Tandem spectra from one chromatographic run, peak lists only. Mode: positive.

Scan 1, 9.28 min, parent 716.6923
strong (>30%): 716.688
medium (5-30%): 59.063
weak (<5%): 601.540

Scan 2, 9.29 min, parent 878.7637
strong (>30%): 878.758
medium (5-30%): 551.492 563.496 587.497 601.511 605.468 843.731 843.769 861.704
weak (<5%): 339.292 551.516 561.490 573.487 577.519 579.458 589.531 603.526 605.486 818.565 825.699 825.749 861.737

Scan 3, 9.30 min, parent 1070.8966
strong (>30%): 413.263 680.618 1070.897

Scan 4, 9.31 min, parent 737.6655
strong (>30%): 439.379 440.382 463.380 464.381 522.458 550.491 576.506
medium (5-30%): 437.362 438.365 465.397 466.395 491.413 492.413 494.429 520.447 521.456 548.477 549.485 575.511 578.522 604.535 702.577

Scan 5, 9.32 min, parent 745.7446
strong (>30%): 88.113 745.743
medium (5-30%): 604.531
weak (<5%): 184.070 184.087 465.399 517.413 604.570 685.615 687.605

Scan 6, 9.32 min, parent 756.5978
strong (>30%): 696.587 756.606
medium (5-30%): 337.242
weak (<5%): 184.075 397.295 416.303 697.576

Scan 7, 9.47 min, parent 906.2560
strong (>30%): 906.258
medium (5-30%): 355.068 429.088
weak (<5%): 207.036 221.079 221.090 281.051 341.014 341.030 341.051 401.000 415.029 415.046 429.118 489.046 503.102 577.513 821.617 821.664 871.720 889.235 889.716

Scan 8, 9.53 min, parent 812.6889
strong (>30%): 197.080 795.626
medium (5-30%): 161.130 209.084 237.111 409.391 535.380 551.504 589.514 645.485 713.547 763.588 777.609 777.633
weak (<5%): 177.160 211.097 231.100 245.223 395.365 577.431 603.440 699.524

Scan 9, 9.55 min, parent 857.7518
strong (>30%): 857.743
medium (5-30%): 601.520 762.503 774.536 792.561 839.748
weak (<5%): 261.232 313.272 522.295 573.475 573.498 575.490 579.521 579.550 627.564 629.535 761.528 774.588 792.511 797.473 822.610 840.651

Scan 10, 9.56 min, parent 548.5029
strong (>30%): 149.058 419.353 475.414 548.498
medium (5-30%): 102.126 107.049 167.071 205.123 219.174 513.372 531.341 531.488
weak (<5%): 121.069 147.083 163.110

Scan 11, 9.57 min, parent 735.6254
strong (>30%): 409.272 623.495 679.571 735.627
medium (5-30%): 297.153 353.206 623.521 679.536
weak (<5%): 184.075 199.071

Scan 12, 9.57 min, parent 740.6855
strong (>30%): 465.391 466.396 467.405 525.481 551.495 579.525
medium (5-30%): 314.282 439.381 440.383 441.384 468.406 494.428 495.425 497.458 521.463 522.458 523.462 524.470 550.493 553.502 577.519 578.523

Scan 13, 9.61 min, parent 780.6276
strong (>30%): 475.328 623.501 745.621
medium (5-30%): 199.076 221.044 222.050 223.042 239.034 241.084 297.147 463.289 474.339 551.497 567.451 715.573 721.489 727.594 743.621 745.666 762.649 763.657 778.131

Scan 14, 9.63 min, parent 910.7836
strong (>30%): 599.497 601.525
medium (5-30%): 88.113 565.238 611.472 651.532 817.505 831.508 831.530 861.677 863.603 893.680 893.713
weak (<5%): 575.488 575.525 609.041 613.474 625.543 797.604 845.561 893.748 893.791

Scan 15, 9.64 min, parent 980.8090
strong (>30%): 963.729
medium (5-30%): 291.229 655.493
weak (<5%): 347.260

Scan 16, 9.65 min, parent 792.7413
strong (>30%): 492.412 493.420 494.428 495.433 518.430 519.434 520.445 521.448 547.467 574.493 575.495 577.512 602.525 603.525 775.673
medium (5-30%): 491.413 496.441 497.454 546.464 548.478 549.482 576.509

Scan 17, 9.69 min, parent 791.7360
strong (>30%): 492.412 493.427 494.428 496.443 517.424 518.429 546.460 574.491 575.504 576.507 774.666
medium (5-30%): 491.410 495.441 519.440 520.443 545.455 548.476 550.489 573.487 602.520 604.540 756.663

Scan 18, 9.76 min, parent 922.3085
strong (>30%): 922.308
medium (5-30%): 281.046 296.106 605.542 605.567 606.547 862.582 887.787 919.833
weak (<5%): 100.112 221.090 297.108 369.128 577.522 601.510 602.537 604.538 621.499 821.663 886.781 887.756 905.704

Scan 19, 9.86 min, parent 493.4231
strong (>30%): 102.129 493.424
medium (5-30%): 103.132
weak (<5%): 67.055 69.072 307.118 364.171 410.196 420.226 476.313

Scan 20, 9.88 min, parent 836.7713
strong (>30%): 836.763
medium (5-30%): 88.113 551.501 577.519
weak (<5%): 549.505 563.473 579.534 579.557 605.545 605.577 651.523 819.687

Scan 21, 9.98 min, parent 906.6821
strong (>30%): 561.482 824.682
medium (5-30%): 607.447 607.508 609.481 633.548 647.491 647.517 889.720
weak (<5%): 293.225 311.231 563.512 575.521 589.510 591.524 601.532 605.509 609.514 619.521 635.515 651.536 823.713

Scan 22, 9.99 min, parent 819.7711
strong (>30%): 520.445 522.460 523.471 524.475 545.455 546.460 574.491 576.506 578.521 604.536 802.699
medium (5-30%): 519.439 521.455 547.473 548.475 550.491 573.487 575.504 577.518 602.519 603.535 784.688

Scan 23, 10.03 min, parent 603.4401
strong (>30%): 603.441
medium (5-30%): 197.079
weak (<5%): 88.114 95.082 119.084 149.132 154.059 159.115 175.151 189.159 197.102 215.178 229.200 231.211 237.117 301.181 309.261 419.360 479.305 507.343 571.416 571.436

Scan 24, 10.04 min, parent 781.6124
strong (>30%): 781.619
medium (5-30%): 197.079 507.445 508.442 523.455 524.472 536.471 551.503 552.502 566.518
weak (<5%): 313.269 468.420 479.409 496.435 509.479 510.451 523.485 538.479 563.500 564.507 746.640 764.667

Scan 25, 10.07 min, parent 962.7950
strong (>30%): 877.704 902.732 962.802
medium (5-30%): 945.794
weak (<5%): 100.108 100.115 549.478 800.692 880.733 902.664 927.798 945.717 945.832

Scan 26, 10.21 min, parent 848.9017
strong (>30%): 548.476 549.482 550.490 551.493 574.491 575.495 576.506 577.510 602.522 603.526 831.736
medium (5-30%): 547.470 552.505 553.510 573.487 578.521 579.526 601.518 604.536 605.542 813.724 846.053

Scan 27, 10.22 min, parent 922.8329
strong (>30%): 575.504 601.519 623.504 625.519 649.519 905.758
medium (5-30%): 287.237 313.257 337.274 339.287 549.486 573.487 599.502 603.535 627.537 651.533 887.749
weak (<5%): 201.165 203.178 269.228 295.242 919.851

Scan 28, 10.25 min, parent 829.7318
strong (>30%): 829.727
medium (5-30%): 551.508 573.490 811.709
weak (<5%): 261.222 313.278 317.252 481.466 482.465 499.450 517.468 523.472 536.504 545.455 546.453 570.451 570.474 601.519 611.529 612.538 811.739 812.726

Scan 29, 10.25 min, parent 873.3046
strong (>30%): 573.487 574.492 575.502 576.506 577.519 578.522 599.503 600.507 856.747
medium (5-30%): 261.221 263.237 601.519 602.522 838.737 855.745 870.987
weak (<5%): 313.274 337.274 549.486 550.489 604.537 837.732

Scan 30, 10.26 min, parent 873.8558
strong (>30%): 573.488 574.490 575.502 576.505 577.518 578.521 599.503 600.506 602.521 856.746
medium (5-30%): 261.221 263.237 313.274 550.492 601.520 604.538 838.737 870.988
weak (<5%): 262.225 264.240 314.277 549.487

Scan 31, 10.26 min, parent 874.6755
strong (>30%): 574.493 575.499 576.508 577.511 578.523 579.528 600.509 601.512 857.751
medium (5-30%): 573.488 599.504 602.523 603.525 839.741 871.981
weak (<5%): 261.222 262.225 263.235 264.240 550.489 605.542 856.747

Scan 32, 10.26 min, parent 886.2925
strong (>30%): 581.838 589.516 877.729 886.285
medium (5-30%): 563.509 564.504 565.496 575.506 576.509 578.503 587.504 595.477 599.502 601.515 612.517 613.868 613.900 621.494 869.781 877.679
weak (<5%): 173.129 538.488

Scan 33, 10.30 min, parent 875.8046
strong (>30%): 575.495 576.504 577.514 578.518 579.526 601.512 602.516 858.755
medium (5-30%): 573.484 574.491 580.529 599.501 600.508 603.525 604.529 840.747
weak (<5%): 525.481 551.494 552.504 629.540 630.545

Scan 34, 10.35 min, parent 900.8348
strong (>30%): 578.521 579.526 600.505 601.512 602.519 603.526 626.523 627.525 883.766
medium (5-30%): 313.264 314.268 551.499 552.506 553.508 576.504 577.514 598.488 599.496 604.537 605.538 625.519 865.755

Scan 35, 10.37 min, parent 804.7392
strong (>30%): 509.490 559.508 804.735
medium (5-30%): 507.484 531.467 533.499 537.521 545.456 547.463 559.537 561.527 563.536 587.528 589.551 787.727
weak (<5%): 57.071 519.438 521.457 531.499 535.517 563.561 769.714

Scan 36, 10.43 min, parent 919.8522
strong (>30%): 613.891 614.896 615.896 919.850
medium (5-30%): 88.112
weak (<5%): 612.891

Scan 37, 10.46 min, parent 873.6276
strong (>30%): 551.495 575.502 576.498 577.518 600.506 601.522 856.747
medium (5-30%): 313.280 573.482 573.511 573.674 574.481 574.492 576.529 578.516 602.534 603.543 838.736 856.775 857.727 857.763
weak (<5%): 603.529

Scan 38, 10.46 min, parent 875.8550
strong (>30%): 575.502 576.505 577.517 578.520 601.518 602.521 858.762
medium (5-30%): 263.237 552.507 573.488 574.491 579.534 580.535 603.536 604.536 840.753 872.994
weak (<5%): 264.240 265.253 313.275 339.290 551.504

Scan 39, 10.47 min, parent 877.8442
strong (>30%): 576.507 577.513 578.517 579.526 580.530 602.523 603.526 604.530 860.771
medium (5-30%): 575.500 601.519 605.543 606.543 842.756
weak (<5%): 263.236 264.240 552.504 553.512 574.490 581.542 582.539 874.995

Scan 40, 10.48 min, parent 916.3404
strong (>30%): 611.880 612.886 916.341
medium (5-30%): 610.873 613.892
weak (<5%): 614.890

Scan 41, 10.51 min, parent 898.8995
strong (>30%): 551.502 599.499 601.517 625.521 881.757
medium (5-30%): 313.254 339.293 575.516 577.519 597.495 603.514 603.534 627.541 653.543 863.771 881.806 895.898
weak (<5%): 239.238 263.239 295.239 579.531 881.711

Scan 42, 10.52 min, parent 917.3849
strong (>30%): 612.885 613.892
medium (5-30%): 601.519 603.535 611.880
weak (<5%): 577.521 599.502 605.545 614.896 627.537 883.778 900.791

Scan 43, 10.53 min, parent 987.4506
strong (>30%): 905.754
medium (5-30%): 829.721 927.758 929.752
weak (<5%): 88.114 102.127 929.792 987.436

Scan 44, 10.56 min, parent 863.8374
strong (>30%): 563.504 564.507 565.518 566.523 576.508 578.523 589.520 590.522
medium (5-30%): 549.489 550.491 561.487 562.491 575.503 577.517 591.535 592.539 603.537 604.535 606.555 618.554 846.764
weak (<5%): 552.505

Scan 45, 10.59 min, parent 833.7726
strong (>30%): 551.505 577.517 833.767
medium (5-30%): 536.514 537.525 538.524 559.509 560.511 562.524 574.497 816.753
weak (<5%): 313.273 510.496 535.515 549.474 561.523 564.540 573.476 579.536 588.537 605.553 816.720

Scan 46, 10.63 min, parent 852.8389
strong (>30%): 552.506 553.510 578.522 579.525
medium (5-30%): 550.490 551.501 577.519 580.537 581.540 607.555
weak (<5%): 549.485 606.554 835.770

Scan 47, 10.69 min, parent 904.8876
strong (>30%): 602.523 603.528 604.537 605.541 606.553 607.557
medium (5-30%): 579.527 601.519 630.553 631.558 887.798
weak (<5%): 263.237 265.251 575.502 576.506 577.512 578.522 580.538 581.540 629.550 869.786 901.935

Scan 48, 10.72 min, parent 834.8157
strong (>30%): 535.508 549.487 561.524 563.539 576.507 577.510 589.555 817.764
medium (5-30%): 575.503
weak (<5%): 240.268 241.270 537.524 548.475 550.489 551.495

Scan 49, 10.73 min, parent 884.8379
strong (>30%): 537.524 601.518 611.539 867.779
medium (5-30%): 563.540 625.516 627.530
weak (<5%): 266.284 313.253 535.507 585.522 599.504 626.522

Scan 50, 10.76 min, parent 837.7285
strong (>30%): 563.531 564.535 837.738
medium (5-30%): 537.517 538.524 539.530 540.532 562.527 565.551 566.545 577.507 578.513 820.771
weak (<5%): 536.511 550.485 551.489 552.502 561.517 575.506 576.513 591.561 592.565

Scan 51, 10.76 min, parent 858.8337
strong (>30%): 601.520
medium (5-30%): 573.490 575.506
weak (<5%): 240.269 577.518 841.765

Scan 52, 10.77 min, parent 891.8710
strong (>30%): 578.524 591.535 592.539 604.541 618.556
medium (5-30%): 576.507 577.521 589.521 590.523 593.550 594.555 603.536 605.551 606.554 617.551 874.799
weak (<5%): 575.505 620.571 888.985

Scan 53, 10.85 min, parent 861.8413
strong (>30%): 564.544 566.557 577.516 579.532 587.541 588.543 844.784
medium (5-30%): 537.522 538.531 559.495 561.525 562.525 563.542 565.554 573.484 574.495 575.504 576.507 578.524 602.525 604.529 605.555

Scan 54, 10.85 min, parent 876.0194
strong (>30%): 575.516 576.520 578.523 602.521
medium (5-30%): 577.516 577.550 577.583 578.562 588.561 590.570 601.520 602.558 603.523 604.541 858.753 858.779 858.807 858.834
weak (<5%): 590.505 604.578 840.802 867.609

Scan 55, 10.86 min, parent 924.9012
strong (>30%): 577.558 907.815
medium (5-30%): 313.252 551.538 575.533 611.541 625.538 625.563 651.538 651.565 653.544 665.553
weak (<5%): 295.246 339.277 549.547 563.526 591.591 637.540 641.540 653.514 653.579 666.561

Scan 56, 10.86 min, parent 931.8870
strong (>30%): 603.534 604.538 631.566 632.569
medium (5-30%): 576.509 578.521 602.521 605.549 606.554 629.550 630.554 633.584 634.585 657.581 658.586 914.826
weak (<5%): 575.503 577.519 601.517 660.597 896.810 928.875

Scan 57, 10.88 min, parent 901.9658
strong (>30%): 602.526 604.541 884.775
medium (5-30%): 601.494 601.514 601.533 603.520 603.545 604.576 628.540 629.538 866.717 884.808
weak (<5%): 59.063 552.549 575.543 578.554 602.486 606.536

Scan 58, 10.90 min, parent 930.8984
strong (>30%): 601.519 603.534 629.550 631.565 633.581
medium (5-30%): 575.503 577.519 605.550 657.580 913.822
weak (<5%): 263.236 579.534 607.563 659.598 895.811 927.871

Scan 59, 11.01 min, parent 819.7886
strong (>30%): 537.523 563.538 819.785
medium (5-30%): 565.557 577.520 591.570
weak (<5%): 281.284 549.499 551.492

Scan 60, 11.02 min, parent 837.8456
strong (>30%): 538.527 563.539 564.543
medium (5-30%): 537.523 566.557 577.521 578.520 592.575 820.786
weak (<5%): 550.490 552.509 565.557 591.572

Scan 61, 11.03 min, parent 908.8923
strong (>30%): 606.554 607.558 608.569 609.572
medium (5-30%): 577.514 578.523 579.528 580.538 581.542 605.551 633.579 634.585 635.588
weak (<5%): 552.507 553.510 891.830 905.955

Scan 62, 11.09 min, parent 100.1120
strong (>30%): 55.057 83.087 100.114
medium (5-30%): 53.042 58.066 59.064
weak (<5%): 54.891 70.066

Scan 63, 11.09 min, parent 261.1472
strong (>30%): 98.976 158.997 159.027 159.997 201.058
medium (5-30%): 99.979 135.117 140.009 141.004 160.031 200.061 201.123 220.025 220.065 242.969 244.171
weak (<5%): 118.101 141.040 201.030

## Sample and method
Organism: Homo sapiens
Material: plasma
Dataset: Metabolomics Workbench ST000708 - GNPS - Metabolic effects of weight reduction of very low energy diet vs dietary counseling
